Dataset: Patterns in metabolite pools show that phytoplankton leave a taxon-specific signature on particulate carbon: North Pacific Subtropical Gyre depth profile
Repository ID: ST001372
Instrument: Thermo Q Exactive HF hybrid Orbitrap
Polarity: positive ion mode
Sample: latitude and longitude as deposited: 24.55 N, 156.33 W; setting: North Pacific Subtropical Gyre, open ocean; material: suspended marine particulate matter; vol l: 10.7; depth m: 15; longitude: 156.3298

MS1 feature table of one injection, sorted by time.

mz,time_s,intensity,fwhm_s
171.101,113,5.6e4,6
124.041,113,5.3e5,5
385.111,113,1.1e5,3
407.093,113,6.1e4,2
110.522,114,1.7e5,4
123.055,114,2.8e5,6
419.153,114,6.1e4,4
401.251,114,5.7e4,3
129.055,115,5.9e4,3
208.116,115,6.7e5,3
216.096,115,1.7e5,11
110.522,115,1.7e5,2
325.140,115,8.0e4,4
191.090,116,4.2e5,3
259.115,116,1.6e5,3
237.087,116,8.4e4,3
209.120,116,6.8e4,3
146.060,116,2.6e5,3
227.079,116,1.7e5,3
159.092,116,1.4e5,3
144.081,116,1.2e5,3
249.061,116,9.4e4,3
132.081,116,8.1e4,3
218.139,116,7.3e4,3
170.060,116,5.4e4,2
130.065,116,1.1e5,4
518.005,117,1.2e5,4
157.086,117,8.6e4,6
221.092,117,7.9e4,3
111.969,117,6.5e4,143
152.042,117,5.5e4,4
518.256,117,5.3e4,4
181.103,117,8.7e4,3
183.988,117,7.2e4,5
361.198,117,9.0e4,4
517.754,118,1.1e5,4
124.041,118,5.0e5,6
109.029,118,1.8e5,1
183.102,118,1.0e5,18
223.094,118,5.7e4,3
216.095,119,1.5e5,7
359.229,119,5.7e4,5
318.203,119,1.3e5,3
183.988,119,6.5e4,5
165.091,119,5.7e4,22
345.214,119,1.0e5,4
365.182,119,5.5e4,2
246.170,120,6.4e4,5
127.050,120,1.6e5,2
123.056,120,3.7e5,3
157.086,121,1.1e5,6
173.081,121,9.5e4,6
183.988,121,8.6e4,5
171.102,121,8.5e4,2
197.041,121,7.5e4,3
173.117,121,6.3e4,8
229.658,121,5.4e4,5
343.714,121,1.4e5,3
113.024,122,6.8e5,1
145.050,122,5.5e5,1
129.055,122,5.1e5,1
115.039,122,3.4e5,1
99.045,122,3.1e5,1
141.047,122,2.9e5,2
124.040,122,2.7e5,3
141.055,122,1.7e5,2
97.029,122,1.0e5,2
153.091,122,1.0e5,184
153.055,122,7.9e4,9
120.981,122,5.1e4,7
171.101,122,6.9e4,2
110.522,123,1.7e5,6
288.192,123,1.2e5,6
180.575,123,1.1e5,8
124.041,123,4.8e5,7
215.980,123,5.7e4,81
302.208,124,1.4e5,4
347.131,124,8.0e4,5
308.161,124,7.7e4,4
168.096,124,5.8e4,4
216.096,124,1.7e5,7
129.055,125,9.7e4,2
312.165,125,6.5e4,5
171.102,125,6.4e4,5
113.096,125,5.2e4,22
150.085,125,5.5e4,5
111.541,125,5.4e4,20
293.160,125,6.3e4,3
344.228,126,3.5e5,4
328.197,126,3.1e5,4
317.121,126,2.6e5,5
340.197,126,9.1e4,6
349.184,126,3.5e5,3
356.228,126,2.1e5,4
127.050,126,1.8e5,2
327.202,126,1.7e5,3
263.143,126,1.6e5,5
332.218,126,1.6e5,4
372.259,126,1.5e5,3
261.127,126,5.3e4,4
316.223,126,5.2e4,3
110.522,126,1.6e5,2
311.170,126,1.4e5,4
218.139,126,6.7e4,3
216.096,127,1.7e5,5
180.575,127,8.2e4,7
279.138,127,6.6e4,6
314.092,128,2.7e5,3
157.086,128,7.3e4,3
351.700,128,9.2e4,6
338.171,128,8.6e4,5
110.522,129,1.6e5,4
136.076,129,1.1e5,4
183.989,129,9.7e4,7
120.981,129,6.8e4,3
204.088,130,7.7e4,3
196.126,130,5.9e4,4
111.044,130,4.8e5,2
129.055,130,2.9e5,2
109.029,130,2.5e5,2
115.039,130,2.4e5,2
157.086,130,8.5e4,4
141.055,130,8.1e4,3
216.096,131,1.7e5,6
368.182,131,6.3e4,6
326.511,131,8.2e4,5
214.115,131,7.1e4,34
393.173,131,5.8e4,8
249.158,132,4.6e5,4
272.233,132,3.0e5,4
163.075,132,6.2e4,133
209.165,132,5.3e4,3
285.229,132,5.2e4,2
236.666,132,5.9e4,4
110.522,133,2.1e5,9
265.155,133,1.1e5,5
302.208,133,1.1e5,4
255.232,133,8.3e4,157
157.086,133,7.3e4,2
229.107,135,6.4e4,9
271.115,135,1.8e5,3
216.095,135,1.6e5,13
171.102,135,6.0e4,6
129.055,135,7.9e4,6
183.988,135,7.8e4,4
249.133,135,5.3e4,3
127.050,136,2.0e5,11
180.575,136,1.0e5,13
141.102,136,5.5e4,124
171.101,137,5.5e4,3
183.988,138,7.7e4,6
245.186,138,7.9e5,6
127.050,139,1.9e5,2
171.102,140,6.1e4,2
216.096,140,1.7e5,16
147.100,141,4.2e5,1
352.187,141,8.7e4,4
111.044,141,3.6e5,2
109.029,141,2.4e5,2
200.038,141,1.7e5,1
120.981,141,7.3e4,5
166.136,142,5.2e5,3
133.086,142,6.9e4,6
119.045,142,6.6e4,130
243.183,142,5.8e4,3
181.127,142,3.0e5,3
197.122,142,1.8e5,3
164.101,142,1.2e5,3
139.982,142,8.3e4,182
134.094,142,7.9e4,3
180.119,142,6.0e4,2
164.126,142,3.1e5,3
99.045,143,7.5e5,1
102.055,143,7.3e5,155
113.024,143,6.8e5,1
141.047,143,4.3e5,2
124.040,143,2.6e5,1
141.055,143,2.5e5,1
126.055,143,1.8e5,1
128.071,143,1.5e5,2
97.029,143,1.5e5,3
144.066,143,1.3e5,2
116.107,143,1.2e5,31
155.070,143,1.0e5,6
196.126,143,9.2e4,6
112.040,143,9.1e4,11
153.055,143,8.3e4,4
171.102,143,7.9e4,4
159.065,143,6.1e4,4
137.071,143,5.8e4,3
295.165,143,2.1e5,6
132.113,143,6.5e4,95
110.522,144,1.7e5,3
94.546,145,3.2e5,10
141.959,145,2.0e5,158
120.981,145,5.7e4,4
110.522,145,1.9e5,15
187.144,145,5.2e4,4
109.029,146,7.1e5,1
129.055,146,5.1e5,1
